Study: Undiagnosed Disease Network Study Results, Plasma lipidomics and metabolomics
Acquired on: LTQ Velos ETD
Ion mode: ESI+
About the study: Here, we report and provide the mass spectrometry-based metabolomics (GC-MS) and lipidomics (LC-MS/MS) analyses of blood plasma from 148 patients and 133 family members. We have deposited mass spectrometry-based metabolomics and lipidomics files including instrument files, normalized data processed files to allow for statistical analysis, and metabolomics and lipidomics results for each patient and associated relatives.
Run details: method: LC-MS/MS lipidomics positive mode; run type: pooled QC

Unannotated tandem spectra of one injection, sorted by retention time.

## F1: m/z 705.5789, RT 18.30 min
124.9997:4 184.0732:100 185.0768:25 186.0776:11

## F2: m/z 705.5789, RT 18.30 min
184.0525:100 185.0282:31 186.0331:12 686.5869:5 687.5530:13

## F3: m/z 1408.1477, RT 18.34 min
686.6027:3 703.5442:93 704.5400:100 705.5414:23 717.5297:3 718.6443:4 886.5830:53 887.5834:74 888.5529:19

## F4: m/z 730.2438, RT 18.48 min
184.0732:100 237.0793:27 311.0965:2 411.8241:2 452.3027:2

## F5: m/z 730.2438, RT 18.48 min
184.0006:100 184.9901:3 237.0056:12 311.0540:2 681.0677:88 711.5204:11 712.5006:4

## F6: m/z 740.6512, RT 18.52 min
184.0278:100 185.0108:25 186.0367:10 599.5051:6 710.7269:6 722.6316:14

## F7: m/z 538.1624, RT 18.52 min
147.0658:23 149.0448:84 151.0416:26 221.0842:20 223.0665:13 281.0511:92 282.0513:43 283.0485:100 299.0614:58 300.0623:29 301.0590:83 328.9624:19 343.0158:23 346.9744:23 361.0262:15 415.0363:15 416.0380:16 417.0348:96

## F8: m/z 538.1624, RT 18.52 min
281.0180:10 281.9858:5 283.0122:14 298.8902:2 301.0254:3 504.1839:3 505.0213:44 519.8167:4 521.0390:100

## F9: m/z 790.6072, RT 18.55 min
184.0020:19 649.4714:7 730.4615:5 731.5200:14 732.5102:100

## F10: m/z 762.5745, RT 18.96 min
124.9999:4 184.0732:100 185.0768:47 186.0776:47 187.0816:9

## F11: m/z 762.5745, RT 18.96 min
184.0398:100 185.0006:69 186.0368:71 187.0839:16 188.1600:4 504.2972:2

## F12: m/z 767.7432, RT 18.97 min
184.0578:100 184.8886:29 424.9523:7 486.4252:10 504.2904:11 509.3981:7 575.6296:15 578.8449:10 584.5321:30 599.6279:31 605.2607:10 626.5232:13 704.6859:11 707.5842:12 708.5320:42 732.8544:11 749.7816:11 750.6758:53
